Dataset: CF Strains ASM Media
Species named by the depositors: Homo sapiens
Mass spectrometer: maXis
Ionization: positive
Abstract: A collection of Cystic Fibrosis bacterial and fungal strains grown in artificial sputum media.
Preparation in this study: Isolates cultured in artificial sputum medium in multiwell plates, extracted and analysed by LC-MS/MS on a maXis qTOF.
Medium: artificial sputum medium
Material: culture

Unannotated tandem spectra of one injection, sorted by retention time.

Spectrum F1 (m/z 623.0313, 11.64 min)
  540.0089:100
  623.0335:60
  477.9915:53
  620.3694:43
  252.2647:33
  476.0020:32
  282.2844:32
  292.9217:30
  541.0020:30
  477.0033:26
  351.9706:25
  413.9754:25
  415.9793:24
  393.9743:22
  168.0011:21
  621.3685:20
  455.9971:20
  542.0117:18
  541.0865:17
  269.9382:16
  336.9355:16
  558.0197:16

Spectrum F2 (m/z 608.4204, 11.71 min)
  608.4214:100
  606.5348:6
  93.0740:5
  341.2846:5
  113.1340:4
  266.2800:4
  113.0769:4
  344.3062:4
  379.9480:4
  400.3597:4
  606.3919:4
  453.1772:4
  341.2112:3
  567.8023:3
  115.0829:3
  341.0386:3
  548.4594:3
  605.3987:3
  414.1267:3
  593.5282:3
  603.9029:3
  560.4277:3

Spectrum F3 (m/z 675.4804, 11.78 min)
  675.4796:100
  481.3746:31
  588.4340:22
  592.4900:20
  563.3540:20
  614.4725:19
  90.1100:18
  404.2466:18
  123.0491:18
  538.3293:18
  565.3723:17
  135.0411:17
  87.0548:17
  480.3589:16
  586.4153:16
  179.1031:16
  368.3168:16
  615.4626:16
  264.2658:14
  623.4064:14
  440.9544:14
  672.6544:14

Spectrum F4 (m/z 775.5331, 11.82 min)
  775.5306:100
  265.0705:38
  184.0715:23
  91.0656:16
  368.3631:16
  341.1645:15
  132.1030:15
  267.0851:14
  254.1312:13
  268.0898:13
  710.4359:13
  375.2394:13
  266.0789:13
  438.2793:13
  502.3814:13
  576.5017:13
  693.9907:12
  133.1056:12
  247.0603:12
  715.5163:12
  767.8406:12
  606.9941:12

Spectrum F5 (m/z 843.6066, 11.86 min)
  843.6071:100
  785.6005:24
  215.1473:15
  97.0667:15
  650.4117:14
  387.1898:14
  309.1010:13
  671.4764:13
  419.2767:13
  145.0927:12
  497.3247:12
  645.6450:12
  762.6298:12
  821.6032:12
  87.0440:11
  175.1328:11
  726.5389:11
  840.6732:11
  417.2684:11
  825.5451:11
  732.4878:11
  738.2071:11

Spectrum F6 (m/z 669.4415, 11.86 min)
  669.4440:100
  264.2638:17
  203.1248:14
  264.3184:13
  333.2394:13
  141.1286:12
  578.1476:12
  323.1814:12
  118.0862:12
  284.2625:11
  667.4904:11
  254.1095:11
  446.2520:11
  667.5974:11
  283.2855:11
  320.2221:11
  664.2229:10
  210.1672:10
  311.2990:10
  470.3318:10
  641.2832:10
  249.0898:9

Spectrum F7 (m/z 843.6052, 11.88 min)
  843.6036:100
  203.1310:25
  783.5725:23
  182.0470:13
  181.2005:12
  784.6494:12
  208.1286:11
  87.0457:11
  369.1762:11
  561.3833:11
  650.4709:11
  117.0923:11
  476.2903:11
  713.6449:11
  390.2108:11
  770.5309:11
  780.5562:10
  277.1471:10
  534.3341:10
  783.6471:10
  840.5640:10
  203.1799:10

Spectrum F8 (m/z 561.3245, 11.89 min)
  559.3792:100
  561.3289:92
  559.5182:56
  558.4200:19
  306.2414:19
  122.0941:17
  294.3064:17
  559.2753:17
  264.1434:17
  558.3542:16
  283.1671:16
  237.1510:15
  445.2272:15
  140.0841:15
  325.3249:14
  318.0341:14
  558.5964:14
  331.2279:13
  376.2026:12
  486.7239:12
  450.2958:12
  457.2834:12

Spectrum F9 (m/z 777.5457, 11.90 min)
  777.5448:100
  775.5298:56
  267.0875:13
  665.4304:12
  341.1578:11
  184.0795:11
  285.0942:9
  239.0953:9
  735.5793:8
  233.1740:8
  253.1239:8
  538.3612:7
  197.0789:7
  461.0558:7
  167.9828:7
  336.2094:7
  145.0826:7
  597.4901:7
  133.0663:7
  577.5242:7
  131.0356:7
  178.1731:7

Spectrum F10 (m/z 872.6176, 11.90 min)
  872.6196:100
  870.6133:29
  305.0974:12
  420.1934:12
  203.1313:10
  315.2567:10
  462.2047:10
  374.1853:10
  362.1664:10
  697.4497:10
  319.1724:9
  363.1724:9
  417.2668:9
  515.2038:9
  825.3878:9
  217.1074:9
  644.4409:9
  812.5825:9
  325.1199:8
  754.5123:8
  813.5975:8
  870.7746:8

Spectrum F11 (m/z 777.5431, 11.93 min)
  777.5431:100
  775.5291:87
  285.0949:50
  267.0833:42
  221.0779:23
  717.5178:17
  286.0971:11
  665.4287:11
  193.0844:10
  718.5424:10
  521.3889:10
  663.3943:10
  158.9632:9
  247.0594:8
  666.4183:8
  729.3769:8
  57.0365:8
  255.0879:8
  418.2856:8
  287.0944:7
  239.0887:7
  222.1206:7

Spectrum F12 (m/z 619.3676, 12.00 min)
  619.3679:100
  573.3577:23
  617.5924:17
  267.7293:17
  617.4948:17
  539.9990:16
  477.9907:15
  558.0046:14
  131.0317:14
  617.4545:13
  264.2738:12
  331.9709:12
  540.0331:12
  294.2799:11
  109.1028:11
  115.9639:11
  490.3016:11
  414.9858:11
  293.2067:10
  353.9641:10
  395.9540:10
  491.2968:10

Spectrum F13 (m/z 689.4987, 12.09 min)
  689.4975:100
  577.3749:24
  687.5530:21
  578.3740:14
  97.1020:13
  184.0711:12
  400.7860:11
  199.1373:11
  195.0656:11
  257.2721:11
  311.2926:10
  466.2552:10
  253.1090:10
  559.2244:10
  673.3990:10
  685.1699:10
  580.3721:10
  686.5338:10
  353.1264:9
  687.6263:9
  412.9954:9
  634.4302:9

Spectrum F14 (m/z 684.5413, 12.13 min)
  239.0547:100
  465.2517:21
  257.0671:20
  241.0733:17
  681.5422:17
  195.0650:16
  351.1762:16
  117.0579:14
  197.0919:14
  193.0499:14
  149.0654:13
  231.0864:13
  359.1960:12
  264.2703:12
  93.0702:12
  126.9832:12
  182.0578:12
  194.0617:11
  222.0501:11
  497.2621:11
  221.0512:11
  224.0635:11

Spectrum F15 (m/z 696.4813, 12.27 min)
  693.5181:100
  692.5171:81
  369.3453:29
  693.7658:26
  623.3807:26
  694.6178:25
  186.1227:25
  87.0468:24
  693.2701:24
  379.2403:23
  511.2749:23
  696.4822:23
  694.5244:22
  171.1988:21
  229.1450:21
  99.0787:21
  568.3420:19
  352.2489:19
  184.0700:18
  658.4964:18
  663.4451:18
  395.4519:18

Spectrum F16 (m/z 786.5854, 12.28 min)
  786.5844:100
  784.5659:26
  184.0743:24
  291.1418:8
  619.5460:7
  297.0953:6
  376.1693:6
  675.4739:6
  379.7662:5
  783.5756:5
  412.2429:5
  674.4705:5
  189.0928:5
  353.1635:5
  185.1322:4
  466.2963:4
  87.0420:4
  185.0813:4
  552.3445:4
  173.1544:4
  409.3472:4
  101.0711:4

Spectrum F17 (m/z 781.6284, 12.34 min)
  336.1464:100
  392.2055:56
  522.3465:47
  175.1379:38
  337.1504:35
  683.5792:34
  86.1043:33
  404.2475:33
  393.2086:30
  467.4646:30
  779.5037:29
  779.6926:29
  410.2163:29
  723.5013:27
  200.1286:27
  385.1816:25
  101.0951:24
  331.2318:24
  732.7885:24
  101.0731:24
  590.1387:24
  699.6426:24

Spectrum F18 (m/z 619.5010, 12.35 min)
  137.0689:100
  619.5029:94
  540.0107:58
  573.3599:53
  477.9996:45
  399.2229:41
  138.0657:37
  149.1381:36
  456.0337:35
  363.2654:34
  109.1045:34
  343.3220:34
  377.1786:34
  248.1083:32
  265.2785:32
  88.8783:31
  332.9775:31
  512.2671:31
  364.2659:30
  144.0789:30
  558.0067:30
  152.0728:29

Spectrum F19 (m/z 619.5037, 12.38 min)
  619.5019:100
  137.0711:89
  617.4105:47
  617.4944:43
  558.0100:38
  477.9805:32
  602.4835:31
  266.2936:26
  291.9453:26
  511.2574:26
  616.5537:25
  264.2742:25
  332.9785:25
  346.2436:25
  503.4168:25
  216.9239:24
  254.2998:24
  173.1210:24
  132.9844:23
  530.8582:23
  90.9747:23
  280.2717:23

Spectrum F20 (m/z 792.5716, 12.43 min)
  790.5764:100
  792.5698:85
  790.5607:65
  789.5543:56
  788.5784:31
  348.1824:25
  731.5362:22
  330.9312:19
  735.4405:19
  788.4954:19
  158.9689:18
  279.0902:18
  198.9939:18
  309.2751:18
  239.2432:17
  185.0741:16
  655.5427:16
  184.0757:15
  376.2410:15
  729.5156:15
  124.0900:15
  679.4394:15

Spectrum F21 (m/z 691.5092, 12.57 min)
  691.5097:100
  689.4968:100
  577.3732:24
  689.5839:22
  579.3784:22
  87.0461:20
  561.4954:18
  560.5094:14
  689.4409:14
  688.6700:12
  562.5159:11
  354.1570:10
  630.4988:10
  241.0635:10
  287.3094:9
  465.2347:9
  580.4305:9
  688.7038:9
  666.0508:9
  669.9606:9
  334.2297:9
  533.0153:9

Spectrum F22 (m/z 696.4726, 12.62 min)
  560.4996:100
  561.4988:44
  694.6351:23
  203.1289:20
  693.5693:14
  316.2216:14
  692.6050:13
  476.2859:12
  406.3120:12
  445.2900:12
  562.5354:11
  95.0869:11
  693.3674:11
  264.1724:11
  487.3380:11
  254.0804:11
  310.1323:11
  468.2466:11
  263.2395:10
  641.4807:10
  157.1196:10
  577.5253:10

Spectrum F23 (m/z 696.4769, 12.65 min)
  560.4982:100
  561.5106:52
  694.6119:26
  694.5170:21
  181.0563:16
  115.0792:15
  406.3024:15
  560.5765:14
  87.0460:13
  273.1917:13
  582.4141:13
  650.5790:13
  359.2114:13
  307.1888:12
  268.2791:12
  642.4844:12
  323.2028:12
  480.3734:12
  293.3427:12
  334.2490:12
  551.3270:12
  575.4661:12

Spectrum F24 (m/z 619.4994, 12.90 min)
  137.0714:100
  619.5045:66
  505.4211:44
  540.0054:44
  363.2603:43
  329.1110:37
  277.2605:33
  507.3467:33
  264.2654:32
  343.1339:31
  393.9694:31
  409.1454:31
  115.0832:30
  616.5952:29
  271.9308:28
  350.2589:27
  282.2792:26
  374.9580:26
  454.3582:26
  493.1518:26
  558.0356:26
  117.0448:25

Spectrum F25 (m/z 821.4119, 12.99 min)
  685.4324:100
  686.4412:50
  687.4355:24
  184.0788:21
  156.1368:18
  158.1138:15
  160.1013:15
  818.7949:14
  175.1535:13
  258.1652:13
  429.2663:12
  128.1079:12
  817.6691:12
  537.3940:12
  782.3787:12
  117.0965:11
  155.1252:11
  105.8772:11
  158.1584:11
  163.1011:11
  229.1352:10
  602.4332:10

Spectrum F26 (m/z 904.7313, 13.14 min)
  242.2853:100
  663.4507:33
  607.3889:25
  904.7282:25
  782.5467:22
  243.2915:18
  157.1206:13
  247.1679:13
  283.0187:11
  551.3329:11
  478.9056:10
  664.4507:10
  641.4940:9
  319.0807:9
  241.0825:9
  136.1548:8
  240.1093:8
  376.9395:8
  423.2376:8
  487.4040:8
  833.6281:8
  158.0630:8

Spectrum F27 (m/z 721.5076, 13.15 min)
  685.4357:100
  184.0765:33
  577.5223:28
  578.5223:18
  685.5119:17
  579.5403:14
  605.5449:12
  721.5175:11
  686.4445:11
  238.1503:11
  130.1614:10
  552.3378:10
  109.1082:9
  607.3886:9
  115.0803:8
  685.2477:8
  81.0688:8
  113.1341:8
  664.4556:8
  158.9666:8
  667.5002:8
  227.9515:7

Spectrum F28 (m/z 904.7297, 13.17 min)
  242.2861:100
  663.4536:28
  243.2891:24
  247.1680:19
  124.0870:13
  246.2449:11
  551.3349:10
  608.3984:10
  664.4531:10
  109.9139:10
  283.0150:9
  242.1735:9
  839.6771:9
  241.1772:9
  641.4919:9
  328.9350:8
  594.3718:8
  240.1115:8
  241.1074:8
  216.9207:8
  287.0093:7
  81.9932:7

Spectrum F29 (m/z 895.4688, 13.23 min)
  230.1421:100
  231.1450:36
  274.9660:16
  895.4661:15
  586.2164:14
  230.2559:10
  208.0074:8
  195.0628:8
  586.2671:8
  312.2610:8
  311.2572:7
  856.4916:7
  505.2516:7
  685.4350:7
  585.2216:7
  229.1461:7
  685.6276:7
  584.2285:7
  164.0697:7
  282.1748:7
  230.0452:7
  231.2497:7

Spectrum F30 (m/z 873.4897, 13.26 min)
  311.2592:100
  689.6393:49
  312.2666:31
  211.1191:29
  325.2781:28
  313.2671:20
  209.1136:17
  673.6129:16
  210.1094:16
  614.4862:15
  757.5684:14
  184.0737:14
  641.4822:14
  507.1694:13
  689.7170:13
  207.1297:12
  425.3999:12
  536.4733:12
  207.0204:12
  353.2607:12
  301.0527:12
  642.5013:12

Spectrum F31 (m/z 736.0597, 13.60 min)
  644.0087:100
  115.0377:15
  449.4484:14
  597.0735:13
  468.7674:13
  575.2394:12
  522.7357:12
  399.8985:12
  674.4765:11
  386.1689:11
  630.1306:11
  184.0749:10
  516.7311:10
  530.9163:10
  155.0163:10
  342.8729:10
  498.1842:10
  646.0389:10
  643.8671:9
  200.0076:9
  572.8914:9
  547.7334:9

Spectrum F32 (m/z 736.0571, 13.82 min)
  644.0102:100
  115.0378:29
  645.0162:19
  532.8419:18
  301.9327:17
  494.9153:15
  518.3275:15
  622.0167:15
  116.0364:14
  628.6596:13
  426.3268:13
  526.3369:13
  498.8989:13
  604.8755:12
  543.3089:12
  486.3557:12
  621.7557:12
  501.8158:11
  601.1023:11
  646.0178:11
  462.8513:11
  544.7926:11
